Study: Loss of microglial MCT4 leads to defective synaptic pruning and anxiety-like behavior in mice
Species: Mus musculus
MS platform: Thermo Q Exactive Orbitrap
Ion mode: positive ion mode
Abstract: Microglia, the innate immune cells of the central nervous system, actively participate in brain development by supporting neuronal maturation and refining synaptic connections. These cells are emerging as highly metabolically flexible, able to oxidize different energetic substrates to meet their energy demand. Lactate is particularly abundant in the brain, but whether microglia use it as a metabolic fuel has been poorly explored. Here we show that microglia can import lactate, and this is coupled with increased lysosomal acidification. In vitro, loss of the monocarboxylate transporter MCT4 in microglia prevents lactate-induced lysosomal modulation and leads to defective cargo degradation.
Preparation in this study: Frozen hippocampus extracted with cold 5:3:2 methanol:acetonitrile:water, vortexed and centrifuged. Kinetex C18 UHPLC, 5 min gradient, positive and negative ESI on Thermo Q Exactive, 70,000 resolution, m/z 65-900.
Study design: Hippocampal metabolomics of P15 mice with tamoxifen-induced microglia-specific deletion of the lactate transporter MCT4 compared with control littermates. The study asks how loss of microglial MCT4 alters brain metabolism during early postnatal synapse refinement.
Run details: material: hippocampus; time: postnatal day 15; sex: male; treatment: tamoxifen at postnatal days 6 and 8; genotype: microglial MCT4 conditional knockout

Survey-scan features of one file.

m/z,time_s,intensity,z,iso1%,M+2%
78.500,2,2.7e4,-,-,-
154.984,2,1.2e5,-,-,-
119.014,2,3.8e4,-,-,-
111.023,3,7.6e4,-,-,-
170.958,3,3.9e4,-,-,-
196.040,3,3.1e4,-,-,-
111.537,3,3.4e4,-,-,-
100.529,3,3.4e4,-,-,-
109.516,4,3.5e4,-,-,-
100.033,4,2.1e5,-,-,-
323.888,4,3.3e4,-,-,-
129.053,4,3.1e4,-,-,-
141.979,4,3.0e4,-,-,-
130.982,4,2.7e4,-,-,-
142.967,4,3.4e4,-,-,-
235.960,4,2.9e4,-,-,-
67.510,4,2.6e4,-,-,-
154.984,5,1.3e5,-,-,-
107.951,5,3.0e4,-,-,-
209.154,5,2.9e4,-,-,-
228.232,5,2.5e4,-,-,-
133.975,5,8.0e4,-,-,-
225.996,5,4.3e4,-,-,-
124.039,5,4.0e4,-,-,-
161.973,5,3.8e4,-,-,-
132.531,5,3.1e4,-,-,-
197.154,5,3.1e4,-,-,-
199.076,5,2.7e4,-,-,-
169.008,5,2.7e4,-,-,-
104.512,5,2.6e4,-,-,-
142.956,5,2.4e4,-,-,-
112.520,5,7.8e4,-,-,-
157.123,5,3.3e4,-,-,-
94.521,6,4.9e4,-,-,-
181.084,6,3.9e4,-,-,-
172.953,6,2.8e4,-,-,-
110.009,6,3.7e4,-,-,-
112.956,6,3.2e4,-,-,-
226.016,6,2.8e4,-,-,-
133.975,6,1.2e5,-,-,-
125.972,6,3.0e4,-,-,-
126.028,6,2.8e4,-,-,-
246.862,6,2.8e4,-,-,-
141.994,6,2.7e4,-,-,-
209.079,6,2.4e4,-,-,-
138.991,7,3.4e4,-,-,-
247.965,7,3.2e4,-,-,-
98.060,7,3.0e4,-,-,-
167.006,7,3.0e4,-,-,-
142.991,7,3.0e4,-,-,-
140.992,7,2.8e4,-,-,-
131.980,7,5.1e4,-,-,-
141.965,7,4.8e4,-,-,-
249.970,7,3.8e4,-,-,-
240.032,7,3.1e4,-,-,-
232.928,7,2.6e4,-,-,-
110.017,8,1.9e5,-,-,-
154.984,8,1.4e5,-,-,-
182.977,8,1.0e5,-,-,-
307.083,8,3.9e4,-,-,-
164.067,8,3.5e4,-,-,-
282.905,8,3.2e4,-,-,-
106.029,8,5.4e4,-,-,-
100.029,8,4.4e4,-,-,-
126.537,8,4.2e4,-,-,-
124.087,8,4.2e4,-,-,-
195.099,8,3.7e4,-,-,-
98.523,8,3.3e4,-,-,-
87.092,8,4.5e4,-,-,-
87.055,8,3.2e4,-,-,-
72.045,8,2.4e4,-,-,-
133.975,9,9.9e4,-,-,-
131.082,9,3.8e4,-,-,-
97.534,9,3.3e4,-,-,-
129.959,9,3.1e4,-,-,-
209.154,9,3.1e4,-,-,-
100.529,9,2.7e4,-,-,-
269.248,9,2.5e4,-,-,-
124.040,9,4.3e4,-,-,-
128.046,9,3.4e4,-,-,-
135.946,9,2.9e4,-,-,-
99.015,9,2.9e4,-,-,-
112.510,10,3.8e4,-,-,-
318.887,10,3.4e4,-,-,-
103.034,10,3.2e4,-,-,-
138.055,10,3.1e4,-,-,-
68.993,10,3.2e5,-,-,-
173.117,10,4.1e4,-,-,-
78.999,10,3.5e4,-,-,-
102.128,10,3.1e4,-,-,-
125.991,10,2.9e4,-,-,-
260.924,10,2.6e4,-,-,-
104.512,10,2.4e4,-,-,-
98.509,10,1.4e5,-,-,-
89.002,10,4.0e4,-,-,-
153.033,10,3.3e4,-,-,-
112.520,11,6.9e4,-,-,-
119.957,11,3.3e4,-,-,-
184.485,11,4.0e4,-,-,-
133.979,11,3.2e4,-,-,-
